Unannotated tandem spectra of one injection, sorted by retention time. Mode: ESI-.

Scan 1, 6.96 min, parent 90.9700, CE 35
weak, up to 15%: 54.949 59.013 59.966 64.018 65.013 67.010 69.977 73.054 73.095 75.961 75.973
strong, over 15%: 50.002 74.990 90.970

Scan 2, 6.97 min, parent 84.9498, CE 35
weak, up to 15%: 68.955
strong, over 15%: 84.950

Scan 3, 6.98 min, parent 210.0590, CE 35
weak, up to 15%: 61.987 63.961 64.969 92.049 134.027 146.096 156.056 183.067
strong, over 15%: 141.001 156.012 210.059

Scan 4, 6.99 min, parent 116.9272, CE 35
weak, up to 15%: 71.049 73.028 90.008
strong, over 15%: 99.925 116.927

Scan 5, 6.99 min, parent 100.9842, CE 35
weak, up to 15%: 58.009
strong, over 15%: 56.995 57.033 58.029 60.992 63.900 74.993

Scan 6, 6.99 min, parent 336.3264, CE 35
weak, up to 15%: 53.008 58.029 82.068 84.967 86.877 90.973 98.015 127.089 145.151 157.012 173.984 182.866 221.131 274.880 302.029
strong, over 15%: 336.327

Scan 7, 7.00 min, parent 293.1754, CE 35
weak, up to 15%: 71.013 92.024 175.010 192.116
strong, over 15%: 135.030 220.146 221.154 236.105 293.178

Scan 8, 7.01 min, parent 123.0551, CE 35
weak, up to 15%: 56.995 59.984 64.018 65.013 76.002 79.956 95.012 96.044 112.025 120.096
strong, over 15%: 58.029 81.045 82.029 123.055

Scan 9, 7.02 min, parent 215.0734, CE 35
weak, up to 15%: 64.969 65.957 92.049 93.053 138.039 139.042 142.996 144.000 144.008 147.100 148.961 149.115 158.007 159.011 171.019 175.010
strong, over 15%: 66.965 215.074

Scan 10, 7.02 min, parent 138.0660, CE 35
strong, over 15%: 58.934 67.082 96.055 103.919 108.020

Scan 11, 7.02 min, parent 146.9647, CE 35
weak, up to 15%: 105.045
strong, over 15%: 61.987

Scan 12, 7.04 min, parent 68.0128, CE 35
weak, up to 15%: 52.465 57.069 57.272 57.551 63.768 65.997
strong, over 15%: 50.002 68.013

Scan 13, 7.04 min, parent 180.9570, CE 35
weak, up to 15%: 61.987 78.958 95.975 96.959 123.005
strong, over 15%: 74.993 140.964 151.000 158.975

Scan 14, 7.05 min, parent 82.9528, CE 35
weak, up to 15%: 66.958
strong, over 15%: 82.953

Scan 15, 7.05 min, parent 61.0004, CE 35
strong, over 15%: 60.992

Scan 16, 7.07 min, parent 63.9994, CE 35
weak, up to 15%: 59.034
strong, over 15%: 63.999

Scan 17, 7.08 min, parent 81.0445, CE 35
weak, up to 15%: 61.041 64.018
strong, over 15%: 65.013 81.045

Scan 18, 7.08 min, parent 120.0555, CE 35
weak, up to 15%: 50.909 61.987 65.013 65.997 69.065 79.029 99.092 104.920
strong, over 15%: 120.056

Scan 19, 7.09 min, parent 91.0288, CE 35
weak, up to 15%: 57.947 59.013 59.966 64.018 65.013 71.991 75.961
strong, over 15%: 50.002 74.990 91.029

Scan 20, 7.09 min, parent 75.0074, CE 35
strong, over 15%: 59.966

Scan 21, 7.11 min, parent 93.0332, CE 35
weak, up to 15%: 65.013 65.038 65.997 66.017 66.034 73.010 74.989 76.074 79.025
strong, over 15%: 93.033

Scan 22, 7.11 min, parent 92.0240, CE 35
weak, up to 15%: 50.002
strong, over 15%: 65.013 92.024

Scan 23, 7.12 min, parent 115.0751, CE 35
weak, up to 15%: 71.013 71.049 73.039 74.993 97.926
strong, over 15%: 59.013 97.930 115.075

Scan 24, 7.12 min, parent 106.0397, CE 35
weak, up to 15%: 59.995 61.886 64.018 70.046 79.882
strong, over 15%: 65.013 106.040

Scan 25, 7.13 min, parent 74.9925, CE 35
weak, up to 15%: 59.966
strong, over 15%: 74.993

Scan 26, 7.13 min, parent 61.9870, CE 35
strong, over 15%: 61.987

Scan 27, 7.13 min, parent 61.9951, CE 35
strong, over 15%: 61.987 61.995

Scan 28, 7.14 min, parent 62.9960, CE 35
weak, up to 15%: 60.992
strong, over 15%: 62.996

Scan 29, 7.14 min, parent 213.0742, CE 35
weak, up to 15%: 63.961 65.968 66.965 92.049 93.053 136.043 137.046 141.001 142.004 146.097 147.100 148.112 149.116 156.011 157.015
strong, over 15%: 64.969 213.078

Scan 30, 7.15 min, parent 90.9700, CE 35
weak, up to 15%: 59.013 59.966 64.018 65.013 75.961
strong, over 15%: 50.002 74.989 90.970

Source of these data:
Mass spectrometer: Q Exactive
Study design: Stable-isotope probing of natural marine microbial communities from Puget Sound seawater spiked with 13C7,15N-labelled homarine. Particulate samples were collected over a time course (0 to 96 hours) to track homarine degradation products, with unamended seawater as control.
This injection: time: 96 hours; material: marine particulate matter on filter; latitude and longitude as deposited: 48.15 N, 123.01 W; treatment: 13C7,15N-labelled homarine; dose: 90 nM; setting: Puget Sound seawater, 8 m depth, summer; method: HILIC negative mode DDA
Title: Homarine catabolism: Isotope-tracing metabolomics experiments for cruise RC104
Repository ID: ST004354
